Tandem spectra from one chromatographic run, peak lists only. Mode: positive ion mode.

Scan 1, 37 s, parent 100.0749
{100.0748 / 1000; 91.9463 / 43; 87.0038 / 65; 79.0213 / 77}

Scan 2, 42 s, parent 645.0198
{645.0165 / 1000; 641.4890 / 204; 640.9794 / 105; 630.9738 / 133; 600.0170 / 160; 574.2944 / 111; 567.8403 / 111; 559.0277 / 133; 519.1841 / 188; 518.9269 / 166; 484.8248 / 111; 467.6849 / 127; 454.7943 / 116; 438.9694 / 111; 424.4962 / 122; 409.7968 / 193; 401.9854 / 122; 351.1345 / 94; 307.9784 / 105; 287.9515 / 99; 210.0617 / 602}

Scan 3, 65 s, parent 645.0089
{645.0123 / 1000; 604.0082 / 216; 574.7061 / 205; 573.7222 / 239; 539.8240 / 261; 518.3928 / 477; 467.9295 / 250; 427.8576 / 182; 426.3229 / 432; 415.9594 / 205; 393.9691 / 318; 336.0666 / 239; 319.8154 / 239; 273.8580 / 239; 209.0083 / 239; 171.0522 / 295}

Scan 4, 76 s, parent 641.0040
{635.0308 / 687; 613.0052 / 583; 602.0317 / 708; 581.9847 / 375; 563.0163 / 396; 548.8892 / 500; 526.9227 / 458; 497.1457 / 354; 472.3750 / 375; 452.9002 / 1000; 426.0702 / 479; 358.9440 / 667; 357.8459 / 417; 339.8260 / 437; 331.0345 / 375; 291.0102 / 479; 288.8857 / 875; 248.9164 / 791; 247.9281 / 562; 80.9474 / 333}

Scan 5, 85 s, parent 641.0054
{640.9996 / 1000; 606.1547 / 165; 603.0210 / 247; 602.0437 / 299; 566.9428 / 206; 556.9642 / 217; 547.0002 / 196; 542.0001 / 289; 505.7948 / 268; 493.8566 / 278; 455.9973 / 217; 411.9825 / 268; 409.1471 / 247; 373.9672 / 175; 368.8436 / 268; 337.2076 / 237; 290.9206 / 237; 269.9359 / 309; 204.9686 / 186; 185.0868 / 320}

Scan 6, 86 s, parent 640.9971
{641.0012 / 1000; 622.0114 / 115; 602.0391 / 162; 602.0073 / 122; 569.1297 / 155; 562.0032 / 250; 536.7763 / 149; 525.0443 / 149; 522.7861 / 122; 520.0187 / 135; 506.7328 / 149; 489.7497 / 297; 419.0802 / 263; 405.8039 / 189; 401.0054 / 142; 382.7651 / 128; 360.9959 / 203; 345.9339 / 122; 340.2137 / 128; 338.8119 / 196; 266.9367 / 115; 252.8998 / 176}

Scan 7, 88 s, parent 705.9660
{686.2659 / 48; 675.5233 / 59; 674.7974 / 45; 657.0142 / 43; 646.0261 / 41; 645.0251 / 75; 644.9848 / 59; 644.0157 / 1000; 643.9243 / 72; 639.9940 / 36; 639.2767 / 50; 620.1529 / 54; 617.2351 / 61; 602.0112 / 59; 583.0164 / 57; 582.0311 / 36; 551.7908 / 59; 529.0828 / 79; 500.0025 / 48; 483.0479 / 57; 364.1349 / 43; 232.9334 / 36}

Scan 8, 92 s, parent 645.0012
{634.3519 / 333; 628.4238 / 463; 576.9883 / 1000; 527.1621 / 537; 482.9192 / 389; 413.9928 / 574; 309.3355 / 685; 245.9235 / 352; 231.0052 / 333; 208.8437 / 315; 168.9660 / 296}

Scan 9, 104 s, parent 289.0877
{289.0885 / 1000; 264.8969 / 33; 258.9527 / 100; 251.0749 / 46; 231.0777 / 40; 227.2042 / 54; 219.1317 / 84; 194.0292 / 56; 177.9851 / 42; 151.0909 / 38; 131.9774 / 71}

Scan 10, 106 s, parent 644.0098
{644.0114 / 1000; 641.5117 / 70; 641.0081 / 306; 640.4405 / 49; 639.9474 / 49; 637.9703 / 47; 618.7065 / 47; 607.9738 / 40; 603.0129 / 65; 602.0301 / 224; 596.0670 / 51; 585.9672 / 54; 560.9649 / 107; 549.8562 / 44; 545.1353 / 51; 518.0080 / 40; 466.0027 / 47; 415.9771 / 68; 274.2422 / 44; 252.8325 / 63; 242.9558 / 61; 185.9495 / 51}

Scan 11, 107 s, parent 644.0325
{640.9996 / 1000; 640.4964 / 364; 639.9752 / 260; 616.9518 / 208; 602.1871 / 364; 602.0172 / 481; 600.7300 / 234; 590.9178 / 247; 570.6748 / 468; 566.7552 / 221; 548.8006 / 221; 517.9950 / 299; 517.4991 / 286; 486.0399 / 364; 434.9972 / 312; 426.9743 / 208; 408.8091 / 428; 357.2318 / 208; 254.9251 / 286; 219.0540 / 221; 206.8950 / 351}

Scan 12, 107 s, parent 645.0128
{645.0095 / 1000; 642.9331 / 378; 626.9659 / 356; 606.7148 / 866; 603.0126 / 511; 581.9726 / 378; 566.8145 / 489; 554.3378 / 378; 528.7897 / 644; 323.2223 / 511; 311.9481 / 400; 295.1907 / 533; 252.9948 / 733; 233.0571 / 556; 192.8782 / 600}

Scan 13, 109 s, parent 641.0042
{639.3081 / 515; 602.0487 / 727; 591.1934 / 636; 584.7444 / 727; 571.0490 / 606; 556.9321 / 727; 540.0092 / 909; 520.8572 / 606; 514.1169 / 515; 493.9424 / 1000; 475.9942 / 879; 473.7784 / 697; 472.7377 / 879; 448.8483 / 788; 411.9810 / 636; 336.0520 / 727; 334.8842 / 818; 306.0784 / 485; 290.9443 / 576; 226.9456 / 576; 195.9375 / 697}

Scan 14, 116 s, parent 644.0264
{642.0049 / 403; 640.9984 / 823; 637.9966 / 516; 636.8735 / 387; 623.0080 / 371; 622.0253 / 516; 602.0264 / 1000; 596.7043 / 387; 577.0264 / 435; 561.9899 / 339; 540.0214 / 435; 519.5731 / 548; 483.1952 / 484; 469.2189 / 371; 461.9828 / 387; 455.9483 / 403; 435.0577 / 339; 327.9984 / 387; 300.9171 / 355; 288.9294 / 323; 287.9431 / 387; 189.9608 / 323}

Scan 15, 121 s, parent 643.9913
{641.0058 / 1000; 629.1777 / 330; 602.0261 / 773; 597.9729 / 289; 596.3980 / 227; 592.0031 / 557; 591.8870 / 247; 589.2414 / 258; 584.1175 / 247; 584.0353 / 227; 574.1240 / 247; 543.9072 / 351; 538.8027 / 319; 499.9796 / 247; 482.9467 / 330; 447.8718 / 247; 373.3611 / 289; 308.1033 / 227; 300.8361 / 258; 292.9353 / 247; 271.1044 / 289; 255.1689 / 505}

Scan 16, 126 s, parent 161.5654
{148.0580 / 1000; 145.0156 / 273; 139.9769 / 307; 139.0663 / 409; 139.0468 / 432; 132.9559 / 364; 124.9898 / 261; 108.0300 / 409; 93.0174 / 397; 91.0502 / 273; 81.0093 / 397}

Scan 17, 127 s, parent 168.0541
{168.0536 / 1000; 162.0056 / 57; 143.9989 / 132; 139.0506 / 172; 126.9662 / 50; 125.9517 / 50; 124.0854 / 47; 116.9666 / 107; 110.9747 / 42; 108.9472 / 92; 102.9684 / 130; 90.0527 / 80; 85.9583 / 90; 84.9593 / 352}

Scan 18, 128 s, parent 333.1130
{333.1145 / 1000; 321.8636 / 48; 304.1386 / 39; 286.0257 / 53; 276.1380 / 79; 275.1118 / 169; 271.1191 / 61; 270.0823 / 44; 257.0740 / 59; 251.0762 / 59; 233.0262 / 72; 231.1486 / 61; 227.2020 / 90; 221.0675 / 59; 207.0517 / 37; 177.0435 / 48; 170.0249 / 79; 163.0255 / 50; 148.0789 / 55; 105.0311 / 37}

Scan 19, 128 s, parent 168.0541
{168.0547 / 1000; 165.9100 / 44; 155.0453 / 53; 148.0581 / 313; 145.9790 / 39; 142.9988 / 33; 139.9875 / 46; 139.0541 / 70; 134.0381 / 68; 125.9832 / 140; 122.0467 / 44; 102.9686 / 99; 91.0224 / 72; 90.0528 / 35; 84.9587 / 151}

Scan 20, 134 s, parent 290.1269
{290.1245 / 1000; 288.0327 / 278; 286.3246 / 186; 280.9091 / 175; 268.0524 / 196; 255.9937 / 165; 244.1196 / 268; 243.1109 / 196; 243.0301 / 217; 234.2807 / 258; 231.0667 / 237; 230.0897 / 320; 181.8498 / 351; 165.9676 / 320; 152.0574 / 227; 142.9381 / 165; 128.0514 / 237; 84.0825 / 309}

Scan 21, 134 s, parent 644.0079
{644.0094 / 1000; 641.5016 / 239; 640.9930 / 116; 625.6975 / 92; 624.5021 / 101; 623.0735 / 70; 615.4957 / 73; 602.0181 / 187; 585.0562 / 104; 571.4592 / 144; 561.9562 / 67; 545.1278 / 86; 443.0019 / 64; 430.3738 / 92; 417.1823 / 70; 352.8727 / 76; 330.1872 / 83; 326.8008 / 67; 314.9533 / 80; 290.9182 / 67; 274.9236 / 83; 246.9235 / 67}

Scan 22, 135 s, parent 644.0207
{641.5032 / 488; 640.9996 / 1000; 640.8677 / 405; 625.1942 / 309; 621.2467 / 357; 602.0186 / 488; 540.8558 / 286; 532.1239 / 345; 504.0008 / 440; 472.8864 / 297; 466.8170 / 309; 426.8456 / 381; 400.9012 / 321; 399.9987 / 357; 366.9395 / 321; 329.0678 / 309; 303.0116 / 405; 288.9332 / 345; 285.8963 / 309; 248.9735 / 321; 198.9649 / 309; 194.9433 / 333}

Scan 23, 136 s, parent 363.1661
{363.1620 / 1000; 361.0290 / 60; 340.9813 / 63; 339.0863 / 77; 319.1278 / 112; 298.9703 / 56; 297.0041 / 51; 295.8293 / 74; 275.1051 / 37; 266.1064 / 47; 233.0857 / 56; 228.0276 / 47; 219.9226 / 42; 216.9949 / 56; 212.9907 / 51; 140.9997 / 42; 139.9521 / 51; 133.1057 / 65; 84.9553 / 79}

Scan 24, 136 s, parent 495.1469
{495.1485 / 1000; 493.2005 / 113; 488.9697 / 69; 477.8304 / 56; 467.0079 / 113; 463.6528 / 53; 439.2222 / 56; 429.2345 / 75; 415.1934 / 53; 409.9658 / 110; 391.1977 / 94; 366.9275 / 69; 365.1025 / 56; 355.0401 / 56; 332.9581 / 125; 316.1364 / 60; 303.1398 / 107; 298.9400 / 81; 244.9013 / 60; 204.9942 / 56; 155.0024 / 60}

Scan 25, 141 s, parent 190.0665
{190.0673 / 1000; 166.9405 / 59; 161.0658 / 112; 146.0602 / 112; 128.0516 / 78; 126.0426 / 47; 100.9638 / 61}

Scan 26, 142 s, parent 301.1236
{301.1230 / 1000; 292.9813 / 61; 292.9246 / 51; 283.1643 / 71; 276.9740 / 56; 276.1357 / 58; 261.9833 / 81; 255.1206 / 61; 247.0170 / 58; 238.9051 / 66; 232.2055 / 48; 218.0089 / 63; 217.0535 / 71; 212.9034 / 66; 208.1811 / 94; 204.8904 / 76; 197.1244 / 51; 195.0045 / 61; 194.8827 / 73; 179.1403 / 73; 176.8865 / 73; 89.0576 / 56}

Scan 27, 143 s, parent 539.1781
{539.1801 / 1000; 537.1853 / 142; 521.2322 / 66; 507.5013 / 94; 459.1879 / 122; 441.1587 / 89; 439.2477 / 66; 437.2326 / 56; 429.2669 / 84; 420.2257 / 162; 419.2346 / 185; 371.0721 / 58; 365.8394 / 73; 339.2228 / 53; 338.7798 / 78; 324.9249 / 73; 299.1699 / 63; 293.1190 / 71; 247.8058 / 61; 245.1893 / 61; 213.0556 / 73; 125.0000 / 71}

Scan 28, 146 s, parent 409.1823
{409.1857 / 678; 407.2713 / 30; 407.1867 / 1000; 407.1276 / 52; 406.8441 / 24; 388.9678 / 31; 388.9300 / 30; 372.9509 / 22; 365.1712 / 26; 334.0348 / 27; 325.9522 / 21; 319.1336 / 36; 293.8944 / 34; 275.1069 / 49; 233.0760 / 31; 207.0555 / 41; 197.9675 / 22; 191.1333 / 29; 187.0542 / 21; 181.0621 / 22; 140.0683 / 24; 106.0544 / 54}

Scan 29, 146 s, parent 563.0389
{561.2358 / 40; 558.9208 / 51; 534.0213 / 76; 533.7576 / 39; 494.7179 / 39; 485.1958 / 49; 406.0228 / 39; 404.1275 / 43; 391.1891 / 39; 355.4361 / 46; 311.0163 / 75; 308.9758 / 42; 295.9977 / 42; 295.1148 / 52; 295.0090 / 157; 294.0189 / 51; 293.0171 / 1000; 292.9801 / 119; 272.1619 / 40; 261.7334 / 45; 156.0098 / 40; 139.1104 / 42}

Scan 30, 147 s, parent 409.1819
{409.1820 / 500; 407.1883 / 1000; 407.1092 / 22; 383.9835 / 23; 349.1815 / 56}

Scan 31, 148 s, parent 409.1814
{407.1887 / 1000; 407.1338 / 22; 349.1819 / 106}

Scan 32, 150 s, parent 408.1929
{408.1927 / 1000; 406.6737 / 29; 406.1288 / 58; 402.9098 / 36; 396.6664 / 38; 393.7159 / 29; 386.9958 / 30; 382.9780 / 38; 379.0884 / 29; 366.6738 / 34; 363.1655 / 41; 350.1849 / 137; 349.1873 / 609; 348.3297 / 36; 325.1817 / 31; 262.2879 / 29; 241.7978 / 48; 212.8665 / 42; 195.1085 / 32; 176.1869 / 42; 153.0880 / 37}

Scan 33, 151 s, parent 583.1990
{581.3163 / 458; 579.5372 / 347; 507.0781 / 306; 499.2142 / 306; 481.2683 / 306; 463.2510 / 1000; 458.5139 / 444; 444.9205 / 292; 407.0461 / 319; 389.9073 / 431; 387.0336 / 417; 359.8169 / 306; 312.0087 / 639; 293.0088 / 361; 288.9909 / 292; 261.1086 / 333; 252.9341 / 306; 247.9170 / 292; 246.0980 / 500; 222.9652 / 306; 206.9716 / 403; 143.0688 / 306}

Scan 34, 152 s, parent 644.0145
{644.0154 / 1000; 642.2852 / 64; 641.9879 / 68; 641.5044 / 88; 641.3199 / 61; 641.2428 / 159; 641.0152 / 144; 602.0379 / 90; 583.0411 / 59; 544.9174 / 76; 521.9983 / 59; 514.0795 / 78; 510.0023 / 73; 508.0862 / 86; 493.0541 / 64; 474.7989 / 83; 437.2328 / 61; 391.9206 / 76; 327.8725 / 93; 283.0325 / 76; 274.9441 / 73; 145.0663 / 61}

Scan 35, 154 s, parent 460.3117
{460.3078 / 1000; 458.1995 / 47; 456.8434 / 47; 432.6644 / 56; 418.2587 / 58; 417.2552 / 133; 416.2526 / 189; 415.2861 / 51; 415.2462 / 454; 410.6842 / 60; 339.1674 / 51; 327.2131 / 64; 303.1100 / 51; 301.0610 / 49; 292.9482 / 53; 192.0524 / 62; 177.1122 / 84; 163.0773 / 66; 133.0865 / 222; 127.0949 / 66; 113.0579 / 64; 89.0610 / 162}

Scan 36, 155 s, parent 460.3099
{460.3121 / 1000; 457.7027 / 55; 444.2064 / 68; 440.2157 / 83; 438.9361 / 83; 416.2575 / 108; 415.2523 / 368; 391.7090 / 58; 389.1356 / 98; 382.0671 / 50; 381.1723 / 55; 366.0438 / 65; 359.2454 / 65; 353.1951 / 53; 332.0840 / 83; 311.2955 / 63; 242.1493 / 73; 235.1104 / 63; 221.1395 / 73; 177.1068 / 121; 134.0849 / 78; 89.0457 / 63}

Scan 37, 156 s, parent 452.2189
{452.2186 / 1000; 394.2119 / 197; 393.2086 / 653}

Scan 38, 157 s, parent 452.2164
{452.2176 / 1000; 394.2117 / 98; 393.2097 / 614; 349.1808 / 35}

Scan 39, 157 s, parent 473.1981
{473.1945 / 1000; 471.2398 / 57; 460.1926 / 106; 453.1609 / 69; 429.2265 / 59; 409.8272 / 54; 377.2171 / 86; 366.2457 / 74; 366.0005 / 59; 361.0100 / 62; 315.1117 / 54; 291.1086 / 54; 215.0723 / 71; 209.0814 / 62; 207.0516 / 54; 205.9746 / 62; 189.0161 / 62; 187.1508 / 67; 178.0012 / 59; 151.0298 / 79; 133.0988 / 52; 132.0773 / 69}

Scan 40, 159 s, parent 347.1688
{347.1683 / 1000; 345.2343 / 91; 345.1509 / 181; 338.8651 / 66; 332.1043 / 56; 321.1073 / 72; 302.1610 / 62; 296.9800 / 62; 289.0119 / 100; 275.0109 / 75; 252.8891 / 66; 246.9161 / 81; 242.9077 / 106; 227.2064 / 97; 220.8820 / 72; 209.1855 / 59; 207.0932 / 84; 186.1187 / 81; 183.9625 / 112; 167.0701 / 59; 133.0660 / 134}

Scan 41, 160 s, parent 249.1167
{249.1154 / 1000; 235.0340 / 17; 233.0678 / 24; 228.1062 / 18; 227.1037 / 185; 225.0663 / 35; 212.0842 / 18; 207.0505 / 77; 205.0892 / 90; 200.1008 / 17; 183.0753 / 38; 182.0389 / 17; 181.0371 / 14; 174.0766 / 16; 165.0188 / 14; 163.0264 / 52; 162.0670 / 14; 161.0641 / 52; 160.0568 / 28; 145.0126 / 28; 142.9986 / 16; 126.0441 / 18}

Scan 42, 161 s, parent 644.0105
{644.0100 / 1000; 641.5341 / 99; 640.9944 / 166; 640.9365 / 78; 626.1031 / 93; 624.8218 / 81; 623.0184 / 96; 602.0207 / 111; 596.0835 / 96; 583.7599 / 84; 564.3578 / 289; 556.8780 / 87; 506.0273 / 78; 501.0390 / 81; 499.9904 / 84; 476.1143 / 96; 433.9839 / 78; 396.0225 / 102; 305.0199 / 78; 287.1064 / 96; 228.9669 / 99; 171.0325 / 75}

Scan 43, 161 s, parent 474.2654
{460.2821 / 147; 459.2792 / 1000; 415.2544 / 28; 371.2212 / 21; 265.1630 / 41; 221.1378 / 59; 177.1120 / 195; 133.0843 / 371; 103.0392 / 37; 89.0592 / 303}

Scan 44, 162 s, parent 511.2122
{511.2090 / 891; 509.2200 / 1000; 508.2413 / 59; 486.9376 / 56; 483.6969 / 93; 469.6750 / 93; 466.0338 / 64; 452.2257 / 64; 451.2107 / 298; 439.9099 / 69; 410.9171 / 101; 356.0581 / 82; 352.0619 / 61; 330.9342 / 59; 319.1341 / 56; 276.0327 / 101; 258.8954 / 61; 248.0288 / 93; 237.1528 / 61; 230.9610 / 66; 220.9623 / 120; 219.0704 / 59}

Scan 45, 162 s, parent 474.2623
{460.2811 / 159; 459.2796 / 1000; 415.2555 / 48; 371.2271 / 34; 353.2175 / 26; 309.1950 / 22; 265.1672 / 42; 235.1163 / 27; 221.1378 / 55; 191.0901 / 23; 177.1108 / 232; 175.0952 / 22; 163.0955 / 31; 147.0648 / 27; 134.0870 / 31; 133.0847 / 481; 131.0686 / 27; 103.0372 / 118; 89.0590 / 490; 87.0421 / 44}

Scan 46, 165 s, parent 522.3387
{522.3380 / 41; 520.3320 / 905; 505.3116 / 44; 504.3094 / 217; 503.3058 / 1000; 459.2814 / 39; 415.2527 / 22; 309.1899 / 23; 265.1608 / 31; 221.1360 / 68; 177.1106 / 223; 134.0889 / 33; 133.0850 / 467; 131.0700 / 42; 90.0618 / 25; 89.0586 / 419; 87.0425 / 24}

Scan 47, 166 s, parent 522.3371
{522.3394 / 62; 520.3324 / 993; 505.3116 / 59; 504.3093 / 248; 503.3057 / 1000; 459.2783 / 25; 415.2520 / 24; 397.2457 / 21; 309.1907 / 31; 265.1630 / 42; 221.1371 / 75; 178.1157 / 30; 177.1116 / 224; 134.0885 / 24; 133.0849 / 512; 90.0622 / 24; 89.0591 / 456; 87.0430 / 34}

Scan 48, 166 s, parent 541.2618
{541.2616 / 1000; 539.2666 / 980; 539.2073 / 27; 539.1437 / 29; 495.2398 / 23; 397.0051 / 22}

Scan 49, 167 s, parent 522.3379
{522.3386 / 52; 520.3327 / 937; 505.3075 / 46; 504.3098 / 259; 503.3058 / 1000; 459.2782 / 29; 415.2502 / 21; 309.1906 / 30; 283.1736 / 21; 265.1643 / 30; 221.1371 / 53; 178.1153 / 24; 177.1116 / 227; 175.0930 / 24; 134.0889 / 30; 133.0852 / 495; 131.0684 / 29; 89.0591 / 366; 87.0436 / 42}

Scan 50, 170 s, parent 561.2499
{548.3333 / 203; 547.3326 / 1000; 547.2723 / 54; 547.2184 / 31; 530.1534 / 28; 397.2401 / 37; 363.1550 / 29; 353.2105 / 29; 353.1715 / 34; 334.0359 / 30; 327.1935 / 29; 309.1910 / 34; 286.2440 / 31; 283.9026 / 33; 221.1274 / 59; 219.0684 / 30; 177.1136 / 227; 147.0621 / 33; 135.0827 / 29; 133.0842 / 678; 89.0587 / 550; 87.0427 / 38}

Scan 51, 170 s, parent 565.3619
{565.3619 / 392; 549.3344 / 54; 548.3364 / 280; 547.3320 / 1000; 547.2310 / 21; 503.3086 / 34; 459.2712 / 22; 397.2433 / 22; 353.2160 / 22; 309.1889 / 26; 265.1621 / 20; 221.1365 / 84; 177.1103 / 245; 175.0960 / 21; 134.0882 / 41; 133.0850 / 555; 90.0629 / 47; 89.0588 / 598; 87.0428 / 50}

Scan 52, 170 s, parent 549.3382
{549.3345 / 60; 547.3320 / 1000; 529.3182 / 25; 503.3063 / 54; 459.2767 / 25; 415.2499 / 27; 353.2165 / 34; 327.1992 / 45; 309.1892 / 63; 283.1754 / 38; 265.1625 / 113; 221.1367 / 132; 178.1151 / 64; 177.1111 / 403; 175.0954 / 41; 134.0875 / 64; 133.0845 / 842; 131.0686 / 37; 107.0693 / 32; 90.0624 / 34; 89.0590 / 761; 87.0422 / 48}

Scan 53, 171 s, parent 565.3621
{565.3618 / 368; 549.3359 / 50; 548.3351 / 269; 547.3317 / 1000; 459.2812 / 23; 353.2137 / 20; 309.1898 / 23; 265.1642 / 55; 221.1383 / 53; 178.1178 / 23; 177.1113 / 193; 175.0960 / 33; 134.0895 / 35; 133.0848 / 527; 89.0589 / 482; 87.0440 / 36}

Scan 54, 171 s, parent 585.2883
{585.2895 / 601; 583.2947 / 1000; 583.2041 / 24; 526.2840 / 32; 525.2870 / 47}

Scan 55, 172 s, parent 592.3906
{592.3879 / 1000; 589.2772 / 62; 549.1738 / 65; 548.3376 / 62; 547.3323 / 144; 535.1827 / 62; 533.2052 / 60; 531.4338 / 60; 514.6071 / 120; 510.5387 / 60; 489.9522 / 98; 485.2042 / 58; 371.0433 / 55; 332.1895 / 55; 299.0124 / 89; 297.9739 / 58; 276.8215 / 67; 272.9840 / 65; 220.9082 / 58; 175.0529 / 55; 146.0452 / 62; 89.0589 / 122}

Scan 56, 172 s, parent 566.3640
{566.3669 / 75; 564.3574 / 1000; 549.3370 / 33; 548.3372 / 139; 547.3326 / 667; 459.2796 / 24; 397.2459 / 22; 309.1880 / 33; 221.1355 / 35; 177.1123 / 141; 175.0958 / 24; 134.0887 / 29; 133.0853 / 291; 89.0588 / 261; 87.0427 / 44}

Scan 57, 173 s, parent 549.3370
{549.3348 / 87; 547.3316 / 1000; 547.2542 / 29; 503.3086 / 67; 459.2781 / 36; 371.2265 / 40; 353.2158 / 120; 327.2099 / 32; 309.1917 / 34; 267.1759 / 29; 265.1610 / 95; 221.1375 / 234; 178.1155 / 51; 177.1113 / 596; 175.0975 / 53; 134.0894 / 80; 133.0846 / 960; 131.0687 / 81; 107.0691 / 49; 90.0646 / 70; 89.0588 / 653; 87.0438 / 40}

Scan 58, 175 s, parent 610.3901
{610.3900 / 100; 608.3859 / 1000; 593.3608 / 22; 592.3586 / 113; 591.3580 / 456; 265.1666 / 23; 221.1369 / 32; 177.1107 / 105; 134.0878 / 30; 133.0847 / 297; 89.0591 / 273}

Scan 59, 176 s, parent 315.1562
{315.1558 / 1000; 307.1789 / 41; 293.1409 / 62; 277.0878 / 22; 271.1320 / 30; 251.0884 / 29; 240.1121 / 25; 233.0696 / 32; 221.1383 / 16; 218.0970 / 40; 210.1138 / 35; 207.0544 / 40; 205.0917 / 19; 188.1002 / 25; 177.1134 / 59; 174.0778 / 36; 166.0883 / 50; 163.0243 / 32; 161.0642 / 22; 144.0761 / 58; 133.0836 / 25; 89.0576 / 58}

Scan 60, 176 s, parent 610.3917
{610.3936 / 54; 608.3856 / 1000; 593.3665 / 29; 592.3625 / 113; 591.3589 / 364; 177.1117 / 88; 134.0879 / 20; 133.0850 / 238; 89.0592 / 192}

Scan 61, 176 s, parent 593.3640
{593.3677 / 72; 591.3591 / 1000; 547.3274 / 26; 503.3059 / 35; 415.2543 / 26; 397.2402 / 45; 371.2294 / 26; 353.2159 / 33; 309.1907 / 66; 283.1720 / 33; 265.1649 / 72; 239.1456 / 26; 221.1377 / 147; 178.1154 / 27; 177.1116 / 417; 175.0951 / 37; 134.0887 / 37; 133.0850 / 648; 131.0699 / 39; 90.0621 / 27; 89.0589 / 525; 87.0430 / 48}

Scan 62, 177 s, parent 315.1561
{315.1575 / 1000; 293.1431 / 120; 277.0895 / 90; 262.1221 / 79; 233.0714 / 119; 218.9427 / 40; 218.0960 / 49; 210.1107 / 39; 207.0531 / 45; 196.0835 / 97; 189.0417 / 67; 188.1009 / 61; 177.1154 / 32; 174.0704 / 49; 166.0911 / 56; 163.0255 / 44; 145.0178 / 64; 144.0723 / 56; 133.0851 / 61; 126.0432 / 32; 102.0711 / 36; 89.0589 / 116}

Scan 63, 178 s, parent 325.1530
{325.1571 / 1000; 323.0284 / 59; 307.1404 / 50; 300.9087 / 50; 293.0473 / 106; 281.0678 / 47; 278.9289 / 59; 263.1444 / 56; 261.0671 / 89; 258.1114 / 101; 249.0865 / 53; 196.8965 / 61; 193.0980 / 92; 183.0921 / 59; 182.0793 / 505; 164.0720 / 503; 160.0420 / 87; 147.0400 / 73; 136.0733 / 156; 127.0701 / 67; 123.1207 / 61; 107.0527 / 56}

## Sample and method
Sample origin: Homo sapiens
Instrument: maXis impact HD
Preparation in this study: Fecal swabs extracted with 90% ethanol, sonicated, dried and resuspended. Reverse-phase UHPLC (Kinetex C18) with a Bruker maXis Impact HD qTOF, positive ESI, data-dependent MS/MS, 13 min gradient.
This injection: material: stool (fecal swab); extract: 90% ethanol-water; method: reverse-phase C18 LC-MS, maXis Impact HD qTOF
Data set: American Gut Phase 1 - Metabolomics
